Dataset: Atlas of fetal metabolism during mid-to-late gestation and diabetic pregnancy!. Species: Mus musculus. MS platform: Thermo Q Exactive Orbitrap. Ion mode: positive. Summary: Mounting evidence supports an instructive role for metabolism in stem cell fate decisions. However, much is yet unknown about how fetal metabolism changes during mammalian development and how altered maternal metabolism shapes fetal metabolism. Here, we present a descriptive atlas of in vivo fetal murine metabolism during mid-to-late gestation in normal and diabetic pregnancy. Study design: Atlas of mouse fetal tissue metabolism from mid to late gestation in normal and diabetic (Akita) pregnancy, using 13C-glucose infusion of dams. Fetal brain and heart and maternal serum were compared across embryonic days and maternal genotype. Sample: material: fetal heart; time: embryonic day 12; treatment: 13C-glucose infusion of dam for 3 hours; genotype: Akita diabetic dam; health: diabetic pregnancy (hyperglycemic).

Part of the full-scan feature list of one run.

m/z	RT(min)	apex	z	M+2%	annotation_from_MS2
504.3222	1.41	7.5e7	1	5
637.3021	1.41	2.4e6	1	-
389.2526	1.41	1.7e6	3	-
672.3402	1.41	1.4e6	-	-
334.4778	1.41	9.3e5	-	-
290.1883	1.41	8.9e5	-	-
292.1913	1.41	7.8e5	-	-
362.9855	1.41	6.6e5	-	-
384.5806	1.41	6.3e5	-	-
990.6111	1.41	4.2e5	-	-
654.3298	1.45	3.4e7	1	8
638.3350	1.45	1.9e7	1	8
256.8497	1.45	2.8e6	3	-
621.3080	1.45	2.5e6	1	-
351.2421	1.45	2.2e6	3	-
702.2118	1.45	2.1e6	1	45
72.7028	1.45	2.0e6	-	-
441.7864	1.45	1.9e6	2	-
628.1932	1.45	1.8e6	1	43
801.5498	1.45	1.8e6	1	-
294.8600	1.45	1.7e6	-	-
527.3349	1.45	1.4e6	1	-
776.2299	1.45	1.2e6	1	56
544.3619	1.45	1.2e6	1	-
680.4785	1.45	1.1e6	1	-
434.7789	1.45	9.9e5	-	-
554.1748	1.45	9.7e5	1	-
445.6349	1.45	8.9e5	3	-
850.2483	1.45	7.4e5	1	73
72.8142	1.45	6.7e5	-	-
764.5185	1.45	5.7e5	-	-
350.2057	1.45	4.9e5	-	-
483.6450	1.45	4.5e5	-	-
391.2829	1.45	4.5e5	-	-
854.5694	1.45	4.2e5	-	-
71.0371	1.45	3.9e5	-	-
632.3925	1.45	3.8e5	-	-
576.8691	1.45	2.7e5	-	-
189.1117	1.45	2.5e5	-	-
502.3148	1.50	6.5e7	1	-	C29H44NO6+
485.2882	1.50	1.1e7	1	20	C29H41O6+
768.5667	1.50	8.3e6	1	16
918.5745	1.50	7.2e6	1	19
782.5668	1.50	6.7e6	1	-
619.6115	1.50	6.4e6	1	-
902.5788	1.50	6.2e6	1	35
384.7707	1.50	5.1e6	2	-
338.3405	1.50	4.9e6	1	-
784.5823	1.50	4.0e6	1	-
806.5667	1.50	3.9e6	1	-
808.5819	1.50	3.4e6	1	-
810.5973	1.50	2.9e6	1	21	PC 38:4, C46H84NO8P [M+H]+
300.1977	1.50	2.1e6	2	-
756.5510	1.50	1.8e6	1	-
766.5572	1.50	1.7e6	1	-
834.5980	1.50	1.6e6	1	-
526.3591	1.50	1.5e6	2	-
832.5822	1.50	1.3e6	1	-
780.5508	1.50	1.3e6	1	-
392.3145	1.50	1.2e6	-	-
916.5583	1.50	1.2e6	1	-
468.1896	1.50	1.1e6	-	-
830.5666	1.50	1.1e6	1	-
467.2775	1.50	1.1e6	1	-
583.3754	1.50	1.1e6	2	-
293.1899	1.50	1.1e6	-	-
337.1997	1.50	8.5e5	-	-
678.4772	1.50	8.3e5	-	-
900.5635	1.50	7.9e5	1	-
667.9470	1.50	7.4e5	-	-
419.3144	1.50	7.1e5	-	-
376.3411	1.50	6.7e5	-	-
590.4239	1.50	6.6e5	-	-
724.5255	1.50	6.1e5	-	-
83.0845	1.50	5.6e5	-	-
336.3251	1.50	5.6e5	-	-
84.2846	1.50	4.8e5	-	-
542.4251	1.50	4.8e5	-	-
531.4063	1.50	4.5e5	-	-
749.5288	1.50	3.7e5	-	-
750.5389	1.50	3.7e5	-	-
85.3956	1.50	3.7e5	-	-
102.0630	1.50	3.5e5	-	-
403.3404	1.50	3.5e5	-	-
364.3407	1.50	3.3e5	-	-
149.0949	1.50	3.1e5	-	-
536.1637	1.50	2.9e5	-	-
758.5668	1.54	7.2e6	1	-	PC 34:2, C42H80NO8P [M+H]+
760.5822	1.54	6.2e6	1	18
452.3203	1.54	5.6e6	1	-
591.5802	1.54	5.5e6	1	-
732.5509	1.54	4.5e6	1	-
310.3092	1.54	4.4e6	1	-
466.1740	1.54	3.9e6	1	-
450.3777	1.54	2.5e6	1	-
786.5984	1.54	2.3e6	1	-
299.2573	1.54	2.2e6	1	-
730.5355	1.54	1.5e6	1	-
379.2465	1.54	1.4e6	-	-
593.5955	1.54	1.3e6	-	-
247.2414	1.54	1.3e6	-	-
271.2258	1.54	1.3e6	-	-
617.5957	1.54	1.1e6	1	-
563.4900	1.54	9.6e5	-	-
341.3151	1.54	8.7e5	-	-
558.4198	1.54	8.6e5	-	-
288.2524	1.54	8.3e5	-	-
556.4038	1.54	7.5e5	-	-
589.5644	1.54	7.0e5	-	-
634.4513	1.54	6.8e5	-	-
451.1627	1.54	6.7e5	-	-
616.4607	1.54	6.7e5	-	-
730.4176	1.54	6.4e5	-	-
704.5198	1.54	5.9e5	-	-
426.3417	1.54	5.3e5	-	-
722.5027	1.54	5.3e5	1	-
488.3570	1.54	5.1e5	-	-
754.5358	1.54	5.0e5	-	-
312.3246	1.54	4.9e5	-	-
400.3047	1.54	4.5e5	-	-
383.7632	1.54	4.3e5	-	-
748.5246	1.54	4.2e5	-	-
674.5027	1.54	4.1e5	-	-
91.2855	1.54	3.9e5	-	-
281.2466	1.54	3.8e5	-	-
326.3041	1.54	3.6e5	-	-
70.8197	1.54	3.4e5	-	-
557.5032	1.54	3.4e5	-	-
86.9512	1.54	3.3e5	-	-
359.3146	1.54	3.2e5	-	-
563.5491	1.59	4.4e8	1	8
299.3046	1.59	3.8e7	1	2	C18H39N2O+
297.2890	1.59	2.6e7	1	-
566.5693	1.59	9.9e6	1	-
282.2944	1.59	4.8e6	-	-
404.2179	1.59	3.3e6	1	51
734.5663	1.59	2.3e6	1	18
245.2256	1.59	1.5e6	-	-
706.5358	1.59	1.4e6	1	-
280.2789	1.59	1.4e6	-	-
280.2130	1.59	1.3e6	-	-
282.2524	1.59	1.2e6	-	-
500.3776	1.59	1.2e6	1	-
282.3125	1.59	1.2e6	-	-
440.3205	1.59	1.2e6	-	-
390.3198	1.59	1.1e6	-	-
282.3034	1.59	9.7e5	-	-
599.3888	1.59	9.4e5	-	-
498.3625	1.59	9.1e5	-	-
362.7575	1.59	9.1e5	-	-
184.1691	1.59	8.6e5	-	-
280.1397	1.59	8.1e5	-	-
212.2002	1.59	7.4e5	-	-
283.2308	1.59	7.3e5	-	-
313.2362	1.59	6.6e5	-	-
323.3046	1.59	6.5e5	-	-
368.2995	1.59	6.3e5	-	-
585.3734	1.59	6.1e5	-	-
422.3463	1.59	5.7e5	-	-
70.0650	1.59	5.6e5	-	-
484.3828	1.59	5.5e5	-	-
456.3513	1.59	5.5e5	-	-
133.1007	1.59	5.4e5	-	-
416.2266	1.59	5.4e5	-	-
285.2051	1.59	5.4e5	-	-
282.6560	1.59	5.2e5	-	-
72.0440	1.59	5.1e5	-	-
280.3262	1.59	5.0e5	-	-
226.2159	1.59	5.0e5	-	-
286.2730	1.59	5.0e5	-	-
325.3202	1.59	4.9e5	-	-
283.1542	1.59	4.7e5	-	-
804.5506	1.59	4.7e5	-	-
577.5643	1.59	4.3e5	-	-
279.1585	1.59	4.2e5	-	-
281.2490	1.59	4.1e5	-	-
308.2938	1.59	4.0e5	-	-
540.5514	1.59	3.9e5	-	-
420.3452	1.59	3.8e5	-	-
701.5570	1.59	3.7e5	-	-
746.5661	1.59	3.6e5	-	-
105.0695	1.59	3.5e5	-	-
224.2003	1.59	3.3e5	-	-
354.3352	1.59	2.8e5	-	-
282.2780	1.63	8.2e8	1	2
280.2628	1.63	2.4e8	1	2
561.5338	1.63	9.6e7	1	-
404.2056	1.63	4.9e7	1	3	C22H30NO6+
537.5338	1.63	4.4e7	1	6	C34H69N2O2+
284.2936	1.63	1.6e7	1	2
298.2730	1.63	1.5e7	1	-
296.2573	1.63	1.5e7	1	-
387.1789	1.63	1.5e7	1	-
263.2361	1.63	8.3e6	1	5	C18H31O+
559.5182	1.63	7.5e6	1	-
243.1822	1.63	4.9e6	2	-
535.5183	1.63	4.8e6	1	-
265.2517	1.63	4.4e6	1	-
387.1917	1.63	4.0e6	1	-
563.5951	1.63	2.8e6	1	-
358.3666	1.63	2.5e6	1	-
442.3363	1.63	1.9e6	1	23
382.2785	1.63	1.9e6	-	-
70.5688	1.63	1.5e6	-	-
511.5185	1.63	1.4e6	1	-
485.3569	1.63	1.4e6	1	-
270.2419	1.63	1.1e6	-	-
563.6082	1.63	9.8e5	-	-
668.4603	1.63	9.3e5	1	-
140.8855	1.63	9.0e5	-	-
267.1217	1.63	8.9e5	-	-
703.5726	1.63	8.7e5	1	-
398.3100	1.63	7.3e5	-	-
269.2103	1.63	7.2e5	-	-
295.2733	1.63	7.2e5	-	-
302.2315	1.63	6.8e5	-	-
340.2685	1.63	6.4e5	-	-
514.3928	1.63	5.9e5	-	-
579.5443	1.63	5.6e5	-	-
301.3202	1.63	4.7e5	-	-
397.2572	1.63	4.3e5	-	-
572.4336	1.63	4.2e5	-	-
196.1691	1.63	4.2e5	-	-
240.2312	1.63	4.2e5	-	-
373.2936	1.63	4.1e5	-	-
141.1365	1.63	4.0e5	-	-
532.3833	1.63	3.7e5	-	-
336.3095	1.63	3.4e5	-	-
81.0693	1.63	3.2e5	-	-
433.3507	1.63	2.9e5	-	-
794.6006	1.63	2.9e5	-	-
256.2626	1.68	3.4e7	1	2
219.1866	1.68	2.0e7	1	-
278.2472	1.68	1.4e7	1	-
294.2417	1.68	6.2e6	1	-
316.2835	1.68	6.1e6	1	-
314.2678	1.68	4.5e6	1	-
282.3316	1.68	4.1e6	1	-
420.2003	1.68	3.6e6	1	-
509.5024	1.68	3.2e6	1	-
384.2944	1.68	3.0e6	1	-
326.2525	1.68	2.9e6	-	-
310.2366	1.68	2.8e6	-	-
228.2315	1.68	2.8e6	1	-
324.2369	1.68	2.5e6	-	-
403.1740	1.68	2.1e6	1	-
282.2990	1.68	1.9e6	-	-
292.2261	1.68	1.7e6	1	-
563.7001	1.68	1.6e6	-	-
280.3156	1.68	1.2e6	-	-
316.2109	1.68	1.1e6	-	-
282.2477	1.68	1.1e6	-	-
563.3884	1.68	9.2e5	-	-
326.2315	1.68	8.2e5	-	-
286.2365	1.68	8.1e5	-	-
418.1845	1.68	6.6e5	-	-
500.4581	1.68	6.1e5	-	-
71.0852	1.68	5.8e5	-	-
280.1981	1.68	5.2e5	-	-
395.2990	1.68	5.2e5	-	-
261.2205	1.68	5.2e5	-	-
563.4642	1.68	5.1e5	-	-
331.2157	1.68	4.8e5	-	-
279.2311	1.68	4.5e5	-	-
142.1223	1.68	4.3e5	-	-
163.1475	1.68	3.8e5	-	-
128.1067	1.68	3.8e5	-	-
254.2473	1.68	3.8e5	-	-
210.1848	1.68	3.7e5	-	-
380.3357	1.68	3.6e5	-	-
368.2630	1.68	3.4e5	-	-
399.1424	1.68	3.4e5	-	-
367.2674	1.68	3.2e5	-	-
149.1321	1.68	3.2e5	-	-
590.5683	1.68	3.2e5	-	-
121.0639	1.68	3.1e5	-	-
316.3199	1.72	2.0e7	1	2	C19H42NO2+
419.1687	1.72	7.5e6	1	-	C22H27O8+
436.1950	1.72	4.1e6	1	-	C22H30NO8+
282.2226	1.72	3.5e6	1	-
282.3271	1.72	3.2e6	-	-
282.4057	1.72	2.8e6	-	-
283.1166	1.72	2.8e6	1	-
312.2521	1.72	2.6e6	1	-
309.2260	1.72	2.4e6	1	-
330.3355	1.72	2.4e6	1	-
401.1582	1.72	2.2e6	-	-
426.3563	1.72	2.1e6	1	-
282.1490	1.72	1.8e6	-	-
296.1846	1.72	1.4e6	-	-
249.1691	1.72	1.3e6	-	-
481.4712	1.72	1.3e6	1	-
328.2468	1.72	1.3e6	-	-
276.2316	1.72	1.3e6	-	-
424.3405	1.72	1.2e6	-	-
266.1954	1.72	1.2e6	-	-
198.1848	1.72	1.0e6	-	-
280.2081	1.72	1.0e6	-	-
428.3722	1.72	9.6e5	-	-
330.2627	1.72	9.5e5	-	-
308.2208	1.72	8.5e5	-	-
563.9034	1.72	8.4e5	2	-
280.3862	1.72	7.5e5	-	-
563.1861	1.72	6.9e5	-	-
242.1743	1.72	6.7e5	-	-
280.1356	1.72	5.7e5	-	-
291.2421	1.72	4.9e5	-	-
274.0830	1.72	4.8e5	-	-
307.2369	1.72	4.6e5	-	-
290.2102	1.72	4.3e5	-	-
332.3149	1.72	4.1e5	-	-
304.2836	1.72	3.4e5	-	-
105.0699	1.72	3.4e5	-	-
320.2551	1.72	3.2e5	-	-
123.1167	1.72	3.1e5	-	-
118.0650	1.72	3.0e5	-	-
239.1635	1.72	2.5e5	-	-
288.2886	1.77	6.5e7	1	2
400.3409	1.77	7.0e6	1	6	C23H46NO4+
163.1324	1.77	6.4e6	-	-
496.3380	1.77	4.4e6	1	-
258.2784	1.77	3.2e6	1	-
251.1846	1.77	2.7e6	1	-
524.3697	1.77	2.2e6	1	-
180.1589	1.77	1.7e6	-	-
563.5858	1.77	1.5e6	-	-
200.2004	1.77	1.3e6	-	-
398.3251	1.77	1.2e6	-	-
520.3382	1.77	1.1e6	1	-
522.3547	1.77	1.1e6	-	-
544.3383	1.77	1.1e6	-	-
279.0928	1.77	6.9e5	-	-
300.2887	1.77	6.8e5	-	-
371.3255	1.77	6.7e5	-	-
119.0483	1.77	5.7e5	-	-
228.1952	1.77	5.5e5	-	-
200.1641	1.77	5.5e5	-	-
502.2943	1.77	5.5e5	-	-
109.1012	1.77	4.9e5	-	-
273.2894	1.77	4.6e5	-	-
244.1903	1.77	4.6e5	-	-
231.1586	1.77	3.4e5	-	-
442.3505	1.77	3.1e5	-	-
181.1217	1.77	3.1e5	-	-
230.2472	1.82	6.9e6	1	-
372.3096	1.82	2.7e6	1	-
186.1485	1.82	1.9e6	-	-
212.1640	1.82	9.8e5	-	-
191.1273	1.82	5.1e5	-	-
396.3097	1.82	4.4e5	-	-
182.1536	1.82	4.4e5	-	-
484.1847	1.82	4.4e5	-	-
454.2915	1.82	4.3e5	-	-
198.1483	1.82	4.2e5	-	-
210.1483	1.82	4.1e5	-	-
211.1324	1.82	3.7e5	-	-
203.1384	1.82	3.6e5	-	-
123.0803	1.82	3.4e5	-	-
228.1589	1.82	3.4e5	-	-
294.8598	1.82	3.1e5	-	-
229.1429	1.82	2.9e5	-	-
169.1219	1.82	2.7e5	-	-
241.1903	1.86	5.9e6	-	-
172.1327	1.86	5.0e6	1	-
282.2651	1.86	3.3e6	-	-
343.2944	1.86	1.8e6	-	-
193.1430	1.86	1.4e6	-	-
313.3202	1.86	1.3e6	1	-
434.1795	1.86	1.2e6	-	-
416.3357	1.86	9.0e5	-	-
221.1641	1.86	8.7e5	-	-
370.2939	1.86	8.3e5	-	-
301.2842	1.86	6.7e5	-	-
210.1695	1.86	6.7e5	-	-
344.2786	1.86	6.2e5	-	-
282.2207	1.86	6.1e5	-	-
450.1745	1.86	5.4e5	-	-
292.2109	1.86	4.3e5	-	-
215.1271	1.86	4.2e5	-	-
417.1526	1.86	3.2e5	-	-
139.1114	1.86	3.0e5	-	-
414.3201	1.86	2.9e5	-	-
216.1590	1.86	2.8e5	-	-
223.1534	1.86	2.7e5	-	-
141.0906	1.86	2.5e5	-	-
302.1951	1.91	7.4e6	1	-
135.1013	1.91	6.2e6	-	-
190.1434	1.91	2.3e6	-	-
229.1904	1.91	2.1e6	-	-
221.1692	1.91	1.6e6	-	-
170.1536	1.91	1.4e6	-	-
449.1435	1.91	8.1e5	-	-
158.1171	1.91	6.7e5	-	-
188.1641	1.91	5.6e5	-	-
388.3045	1.91	3.9e5	-	-
290.1951	1.91	3.6e5	-	-
155.1062	1.91	3.6e5	-	-
171.1010	1.91	3.5e5	-	-
230.1391	1.91	2.4e5	-	-
192.1589	1.95	8.0e8	1	-	Triisopropanolamine, C9H21NO3 [M+H]+
